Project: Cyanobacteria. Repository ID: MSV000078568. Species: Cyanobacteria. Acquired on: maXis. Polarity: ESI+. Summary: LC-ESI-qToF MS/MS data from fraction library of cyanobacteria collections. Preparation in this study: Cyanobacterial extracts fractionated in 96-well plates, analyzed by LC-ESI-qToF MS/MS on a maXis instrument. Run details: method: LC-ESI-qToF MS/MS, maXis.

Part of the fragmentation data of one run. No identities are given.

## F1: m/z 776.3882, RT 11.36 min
mz: [158.971, 295.000, 299.061, 363.206, 379.931, 411.392, 448.279, 473.281, 499.170, 506.256, 549.281, 550.295, 559.267, 560.271, 561.273, 577.645, 587.255, 588.272, 619.294, 630.344, 631.341, 633.307, 634.305, 649.291, 685.384, 689.339, 703.373, 704.373, 705.372, 764.273, 772.488, 773.486, 773.858, 774.499, 774.675, 776.399]
intensity: [100, 110, 102, 104, 108, 102, 98, 96, 100, 98, 114, 130, 569, 208, 136, 106, 337, 138, 140, 341, 200, 397, 192, 98, 100, 98, 234, 230, 118, 96, 138, 180, 134, 112, 96, 1000]

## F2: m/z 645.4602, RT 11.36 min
mz: [131.070, 158.967, 163.111, 211.059, 215.123, 219.958, 226.954, 235.174, 265.175, 302.212, 335.221, 350.149, 357.204, 431.926, 439.896, 443.338, 481.269, 489.242, 544.276, 547.266, 551.277, 560.295, 574.418, 575.089, 579.464, 588.534, 628.581, 642.423, 643.270, 643.308, 643.363, 643.447, 643.498, 643.568, 643.917, 645.470]
intensity: [51, 91, 62, 60, 46, 53, 85, 46, 50, 50, 123, 50, 50, 63, 65, 60, 62, 50, 55, 47, 55, 50, 51, 77, 55, 47, 48, 92, 48, 52, 106, 101, 69, 54, 48, 1000]

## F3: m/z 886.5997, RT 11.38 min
mz: [220.133, 226.953, 234.150, 250.105, 250.144, 260.130, 268.154, 278.139, 291.169, 363.188, 378.249, 392.205, 395.247, 490.288, 505.293, 522.597, 531.241, 537.351, 549.256, 551.274, 559.234, 560.239, 590.250, 591.258, 592.265, 608.262, 609.272, 610.273, 632.390, 633.393, 634.396, 635.400, 869.554, 882.469, 883.624, 884.630]
intensity: [21, 37, 16, 25, 18, 25, 37, 17, 16, 23, 17, 56, 39, 26, 47, 28, 28, 16, 20, 21, 20, 20, 21, 125, 50, 21, 43, 35, 1000, 339, 63, 21, 19, 16, 34, 26]

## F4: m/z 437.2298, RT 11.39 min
mz: [123.045, 152.146, 179.114, 192.984, 215.259, 231.179, 252.881, 262.209, 304.317, 305.280, 352.378, 367.186, 371.160, 372.166, 389.332, 391.321, 403.325, 406.366, 407.083, 421.413, 423.335, 434.198, 434.289, 435.245, 435.323, 435.432]
intensity: [256, 227, 223, 153, 165, 165, 174, 169, 211, 194, 190, 169, 335, 273, 145, 165, 145, 182, 273, 215, 145, 145, 273, 182, 1000, 145]

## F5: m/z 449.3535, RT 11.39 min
mz: [107.965, 124.074, 158.966, 173.020, 174.024, 175.959, 193.083, 226.165, 226.957, 242.920, 243.948, 246.897, 311.940, 316.937, 365.126, 366.127, 381.292, 383.128, 385.102, 390.176, 390.837, 446.257, 446.379, 446.429, 447.193, 447.273, 447.321, 447.345, 447.397]
intensity: [603, 534, 493, 603, 493, 534, 562, 740, 726, 479, 452, 685, 479, 575, 630, 548, 493, 589, 534, 548, 617, 589, 603, 548, 644, 931, 589, 1000, 521]

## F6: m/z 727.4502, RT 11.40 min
mz: [109.104, 137.064, 150.126, 158.962, 173.119, 216.932, 226.950, 260.167, 261.176, 285.062, 301.968, 326.895, 332.250, 347.219, 384.208, 400.294, 401.229, 434.248, 441.300, 447.322, 481.236, 522.600, 524.824, 535.267, 538.348, 638.513, 639.428, 661.108, 683.664, 685.444, 686.439, 696.436, 724.474, 725.414, 725.461, 725.530]
intensity: [444, 485, 465, 545, 444, 505, 495, 636, 455, 566, 465, 495, 465, 808, 455, 485, 636, 525, 545, 566, 505, 656, 455, 667, 606, 535, 465, 495, 475, 727, 1000, 455, 768, 535, 596, 535]

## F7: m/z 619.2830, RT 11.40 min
mz: [148.003, 150.129, 171.062, 179.183, 189.124, 200.861, 207.100, 226.950, 233.082, 235.130, 265.960, 295.183, 302.199, 304.268, 310.254, 319.229, 319.265, 362.233, 362.931, 363.236, 367.220, 407.319, 468.360, 486.235, 513.389, 519.367, 558.283, 572.792, 574.356, 576.748, 597.293, 609.406, 616.301, 616.514, 616.795, 617.462]
intensity: [227, 409, 213, 218, 222, 222, 427, 347, 240, 249, 382, 249, 271, 227, 213, 218, 444, 484, 227, 458, 231, 231, 338, 227, 253, 1000, 240, 213, 218, 253, 484, 244, 618, 387, 351, 840]

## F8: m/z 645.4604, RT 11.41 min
mz: [56.914, 122.100, 139.037, 159.092, 164.141, 186.046, 189.165, 211.102, 226.956, 227.138, 236.180, 293.216, 305.166, 311.201, 333.171, 367.304, 378.905, 425.298, 439.872, 446.437, 447.312, 476.327, 513.064, 552.532, 574.270, 579.322, 594.616, 642.273, 642.429, 642.480, 642.923, 643.366, 643.446, 643.487, 643.593, 645.469]
intensity: [31, 35, 26, 24, 25, 24, 25, 26, 68, 30, 31, 24, 29, 27, 24, 25, 24, 24, 27, 30, 25, 35, 26, 27, 26, 24, 24, 26, 24, 54, 27, 39, 59, 43, 30, 1000]

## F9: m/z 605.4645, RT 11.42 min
mz: [122.093, 129.985, 155.185, 156.950, 173.153, 174.081, 219.100, 225.265, 227.198, 234.117, 236.239, 262.857, 265.961, 291.193, 309.182, 311.173, 326.136, 355.079, 371.181, 375.257, 435.139, 462.246, 477.226, 488.060, 528.359, 561.422, 565.344, 574.327, 577.355, 590.339, 590.588, 602.365, 602.467, 603.437, 603.478, 605.472]
intensity: [115, 94, 128, 94, 106, 115, 109, 89, 94, 104, 166, 91, 232, 157, 98, 96, 109, 100, 100, 102, 155, 119, 96, 113, 102, 115, 125, 94, 106, 102, 138, 147, 270, 311, 189, 1000]

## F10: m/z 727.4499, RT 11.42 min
mz: [167.066, 173.074, 218.927, 226.952, 252.881, 272.909, 282.075, 305.164, 327.150, 328.235, 338.236, 345.226, 362.915, 373.309, 384.235, 397.161, 401.320, 422.876, 445.168, 451.341, 452.945, 469.250, 489.028, 535.269, 551.349, 559.395, 657.400, 661.500, 685.432, 686.436, 690.208, 693.475, 724.431, 724.571, 725.431, 725.513]
intensity: [371, 436, 419, 484, 411, 339, 371, 363, 379, 371, 363, 355, 621, 347, 339, 532, 436, 371, 436, 428, 460, 355, 339, 548, 347, 387, 379, 516, 1000, 670, 411, 371, 363, 428, 701, 355]

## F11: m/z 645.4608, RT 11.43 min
mz: [118.973, 165.050, 165.099, 173.118, 173.163, 177.111, 193.125, 217.084, 226.952, 231.111, 250.203, 251.192, 253.275, 288.113, 311.176, 329.168, 335.222, 353.225, 372.155, 383.283, 405.280, 411.021, 445.294, 446.280, 505.393, 506.700, 583.481, 606.451, 642.417, 642.474, 642.968, 643.288, 643.365, 643.425, 643.490, 645.468]
intensity: [20, 18, 24, 18, 23, 18, 18, 39, 27, 19, 24, 28, 20, 21, 20, 22, 20, 32, 19, 21, 19, 23, 19, 19, 20, 22, 23, 23, 60, 24, 20, 20, 37, 31, 44, 1000]

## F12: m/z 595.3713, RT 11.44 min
mz: [121.061, 121.105, 150.124, 173.082, 184.891, 209.037, 226.955, 227.203, 228.201, 235.131, 243.117, 255.141, 309.148, 313.177, 319.129, 328.158, 375.106, 375.202, 395.211, 410.291, 465.546, 469.246, 492.554, 493.545, 511.208, 512.180, 516.993, 525.288, 538.582, 548.100, 563.385, 592.454, 593.005, 593.286, 593.511, 595.377]
intensity: [67, 94, 132, 73, 75, 76, 118, 132, 70, 92, 126, 70, 76, 72, 86, 67, 68, 83, 73, 68, 83, 76, 68, 89, 67, 68, 72, 229, 116, 72, 73, 122, 68, 73, 169, 1000]

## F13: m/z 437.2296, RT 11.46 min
mz: [95.089, 123.113, 149.021, 150.025, 167.051, 184.208, 203.121, 232.894, 252.867, 267.029, 293.220, 299.186, 301.217, 304.129, 315.171, 320.870, 335.099, 347.218, 367.208, 371.172, 391.348, 411.749, 434.287, 434.757, 435.216, 435.296, 435.379, 437.235]
intensity: [73, 43, 61, 45, 53, 48, 43, 40, 40, 49, 56, 42, 72, 57, 40, 42, 48, 40, 58, 37, 47, 42, 74, 47, 55, 83, 120, 1000]

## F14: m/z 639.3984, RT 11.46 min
mz: [81.979, 157.122, 176.931, 179.175, 201.075, 202.098, 226.946, 227.204, 229.969, 240.092, 265.967, 291.131, 310.310, 324.280, 338.280, 375.253, 379.285, 381.198, 385.203, 389.185, 400.391, 405.228, 430.423, 445.386, 480.405, 485.763, 493.390, 569.312, 577.546, 581.911, 587.272, 594.000, 636.473, 637.424, 637.497, 639.408]
intensity: [81, 70, 70, 81, 73, 70, 88, 180, 73, 75, 112, 77, 75, 70, 81, 81, 81, 75, 93, 70, 77, 78, 70, 80, 72, 73, 91, 139, 88, 72, 70, 81, 70, 81, 333, 1000]

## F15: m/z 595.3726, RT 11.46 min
mz: [136.112, 150.134, 193.116, 195.134, 203.090, 226.954, 230.129, 230.166, 245.108, 252.874, 253.057, 256.921, 283.313, 294.935, 324.363, 332.202, 349.179, 356.904, 371.147, 388.853, 437.192, 457.181, 460.917, 470.261, 484.790, 492.193, 492.539, 525.289, 526.280, 538.593, 583.458, 592.461, 592.541, 593.282, 593.356, 593.405]
intensity: [249, 249, 309, 254, 271, 679, 486, 282, 265, 276, 271, 276, 243, 464, 249, 243, 254, 254, 254, 260, 249, 265, 243, 287, 315, 243, 337, 1000, 332, 260, 243, 381, 254, 249, 580, 365]

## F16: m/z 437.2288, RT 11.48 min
mz: [88.904, 145.965, 149.024, 150.028, 169.162, 217.164, 240.105, 240.186, 243.945, 253.131, 256.301, 264.108, 270.246, 296.053, 371.155, 388.853, 393.229, 393.288, 401.373, 417.265, 434.302, 434.335, 434.368, 434.750, 435.175, 435.219, 435.245, 435.289, 435.323, 435.394, 435.448]
intensity: [494, 538, 780, 615, 461, 604, 637, 538, 494, 406, 571, 560, 395, 428, 297, 582, 395, 384, 516, 450, 1000, 538, 571, 406, 615, 363, 439, 835, 461, 637, 505]

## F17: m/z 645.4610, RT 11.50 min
mz: [643.372, 643.492]
intensity: [502, 1000]

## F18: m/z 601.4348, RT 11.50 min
mz: [122.036, 122.095, 177.130, 187.075, 190.125, 212.157, 214.157, 226.951, 229.204, 231.140, 236.179, 309.202, 321.128, 326.939, 332.921, 343.222, 362.926, 365.236, 385.313, 396.729, 398.901, 400.895, 401.931, 431.916, 466.747, 475.298, 533.331, 537.268, 563.463, 598.395, 598.887, 599.309, 599.348, 599.434, 599.477, 599.498]
intensity: [476, 447, 544, 563, 456, 466, 476, 690, 456, 553, 437, 408, 417, 427, 417, 417, 437, 408, 408, 447, 563, 417, 699, 417, 437, 660, 417, 417, 417, 427, 855, 1000, 573, 758, 855, 709]

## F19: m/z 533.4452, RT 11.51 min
mz: [123.103, 153.063, 158.961, 167.105, 201.045, 207.063, 226.953, 227.958, 247.094, 254.278, 256.266, 284.308, 293.142, 352.363, 396.226, 398.357, 399.362, 400.198, 401.162, 402.011, 447.178, 449.192, 456.328, 457.310, 464.235, 469.248, 491.329, 512.818, 530.385, 531.265, 531.345, 531.389, 531.428, 531.567]
intensity: [299, 456, 313, 326, 388, 258, 632, 517, 292, 265, 340, 395, 265, 435, 313, 299, 361, 258, 272, 286, 272, 265, 279, 265, 320, 292, 326, 265, 286, 347, 945, 1000, 408, 265]

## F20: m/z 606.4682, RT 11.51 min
mz: [111.085, 122.091, 150.142, 161.096, 173.080, 176.109, 187.053, 197.973, 205.121, 222.158, 249.147, 256.259, 259.141, 266.033, 266.968, 283.324, 284.291, 291.162, 291.199, 292.194, 307.195, 313.278, 336.263, 338.918, 382.323, 439.143, 483.270, 489.056, 515.896, 562.519, 587.465, 603.337, 603.401, 603.460, 604.462, 604.953]
intensity: [126, 141, 153, 126, 156, 132, 141, 144, 126, 171, 159, 147, 153, 126, 162, 156, 141, 138, 241, 165, 126, 200, 144, 135, 159, 162, 150, 135, 144, 126, 129, 144, 144, 938, 1000, 132]

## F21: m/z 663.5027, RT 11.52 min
mz: [122.103, 124.078, 195.096, 204.053, 212.918, 213.110, 226.962, 249.189, 250.254, 262.262, 263.266, 277.290, 340.113, 362.932, 369.428, 375.265, 408.194, 415.287, 431.920, 436.303, 439.201, 441.204, 447.306, 448.313, 471.380, 473.402, 525.295, 534.416, 559.262, 628.419, 628.604, 629.393, 646.605, 647.626, 660.330, 661.502]
intensity: [119, 112, 233, 112, 112, 623, 174, 119, 107, 128, 114, 114, 132, 198, 112, 105, 200, 160, 128, 105, 174, 147, 193, 126, 251, 179, 114, 109, 151, 119, 126, 105, 153, 151, 121, 1000]

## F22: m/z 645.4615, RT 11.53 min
mz: [519.331, 643.487, 645.471]
intensity: [7, 9, 1000]

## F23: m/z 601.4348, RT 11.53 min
mz: [109.105, 122.097, 135.116, 150.129, 151.117, 154.061, 165.017, 226.949, 229.803, 251.196, 282.118, 290.204, 291.196, 313.266, 329.245, 345.215, 350.284, 353.229, 362.168, 362.925, 363.355, 363.924, 365.235, 373.224, 415.249, 430.249, 437.236, 475.296, 529.256, 533.438, 546.062, 561.286, 598.395, 599.345, 599.421, 599.472]
intensity: [427, 427, 473, 427, 445, 418, 409, 900, 500, 491, 427, 436, 1000, 809, 482, 436, 564, 682, 400, 518, 400, 418, 409, 436, 445, 418, 427, 518, 427, 427, 455, 464, 445, 509, 928, 900]

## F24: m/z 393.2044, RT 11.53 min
mz: [120.989, 129.046, 147.116, 158.967, 167.030, 172.167, 189.156, 191.069, 211.094, 215.089, 226.951, 236.198, 376.248, 390.188, 390.273, 390.379, 391.195, 391.253, 391.328, 393.210]
intensity: [45, 43, 38, 45, 42, 33, 41, 39, 39, 41, 76, 31, 37, 45, 38, 34, 42, 86, 48, 1000]

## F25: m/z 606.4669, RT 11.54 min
mz: [129.989, 139.112, 149.095, 158.964, 168.076, 173.075, 236.231, 239.242, 242.116, 254.157, 254.252, 263.167, 265.959, 281.056, 291.190, 292.194, 311.198, 315.280, 317.227, 322.208, 333.950, 338.378, 347.222, 348.224, 353.817, 385.304, 401.962, 467.795, 476.291, 508.333, 520.573, 540.861, 603.370, 603.456, 604.462, 604.606]
intensity: [99, 67, 56, 63, 60, 57, 77, 65, 80, 76, 109, 65, 64, 85, 109, 56, 71, 69, 77, 59, 61, 65, 56, 67, 79, 56, 97, 61, 59, 59, 79, 60, 104, 1000, 606, 67]

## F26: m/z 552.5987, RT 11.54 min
mz: [155.031, 173.077, 200.092, 207.097, 212.061, 212.093, 215.095, 229.110, 231.108, 236.988, 240.262, 254.282, 282.314, 298.185, 310.345, 331.170, 343.173, 348.030, 352.907, 383.174, 400.367, 415.289, 444.412, 450.246, 463.252, 465.519, 478.222, 482.270, 483.341, 498.882, 513.032, 514.395, 549.301, 549.456, 550.478, 550.626]
intensity: [153, 144, 141, 153, 144, 144, 144, 153, 166, 141, 252, 339, 230, 172, 157, 157, 166, 150, 172, 153, 157, 179, 144, 147, 150, 157, 166, 144, 147, 144, 172, 157, 179, 163, 163, 1000]

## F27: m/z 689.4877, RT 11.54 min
mz: [121.101, 122.097, 197.198, 218.912, 227.207, 245.117, 265.962, 271.075, 307.215, 350.198, 362.953, 383.131, 392.210, 405.226, 412.326, 430.910, 461.335, 526.293, 551.386, 599.293, 611.885, 621.439, 623.505, 623.796, 644.246, 677.354, 685.438, 686.431, 686.475, 686.601, 687.130, 687.313, 687.447, 687.484, 687.614, 689.494]
intensity: [78, 83, 88, 79, 86, 83, 78, 93, 131, 164, 95, 76, 76, 111, 81, 79, 76, 85, 85, 83, 95, 76, 85, 76, 79, 93, 104, 93, 178, 283, 100, 159, 254, 404, 204, 1000]

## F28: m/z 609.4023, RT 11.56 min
mz: [82.982, 171.064, 175.958, 180.098, 185.880, 200.954, 223.946, 225.037, 233.188, 254.282, 256.236, 259.082, 263.166, 265.172, 270.980, 283.259, 294.242, 314.891, 401.933, 408.455, 441.291, 447.902, 473.390, 473.935, 520.581, 540.907, 545.782, 548.482, 549.391, 573.821, 576.383, 591.600, 606.410, 606.475, 606.689, 607.469]
intensity: [274, 284, 214, 274, 214, 244, 204, 209, 204, 204, 239, 224, 338, 204, 239, 373, 219, 214, 249, 244, 209, 209, 249, 229, 234, 219, 254, 239, 224, 209, 244, 368, 343, 1000, 532, 607]

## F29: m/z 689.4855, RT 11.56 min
mz: [99.079, 109.103, 117.083, 122.097, 129.992, 151.076, 173.074, 178.095, 179.106, 179.186, 197.116, 226.949, 227.198, 273.191, 319.083, 328.223, 333.207, 338.213, 341.026, 343.220, 363.233, 420.876, 421.162, 616.372, 622.461, 624.528, 653.411, 656.319, 663.328, 685.438, 686.437, 686.609, 687.315, 687.380, 687.485, 687.607]
intensity: [355, 347, 333, 390, 376, 411, 340, 347, 333, 383, 347, 532, 347, 362, 333, 376, 397, 390, 418, 383, 362, 411, 383, 411, 525, 383, 347, 347, 426, 411, 490, 1000, 674, 490, 766, 638]

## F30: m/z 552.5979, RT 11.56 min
mz: [122.098, 135.005, 147.116, 168.959, 171.069, 199.093, 212.238, 243.937, 254.288, 256.268, 265.963, 282.316, 283.265, 284.318, 295.148, 305.011, 351.160, 359.869, 371.238, 380.284, 388.404, 422.875, 431.158, 460.296, 481.260, 482.250, 482.527, 503.261, 509.387, 515.324, 535.583, 549.564, 550.457, 550.521, 550.623, 552.602]
intensity: [175, 138, 141, 141, 148, 138, 178, 181, 282, 144, 191, 201, 148, 161, 138, 134, 158, 138, 141, 161, 171, 164, 181, 138, 232, 148, 198, 151, 138, 154, 188, 151, 228, 148, 1000, 503]
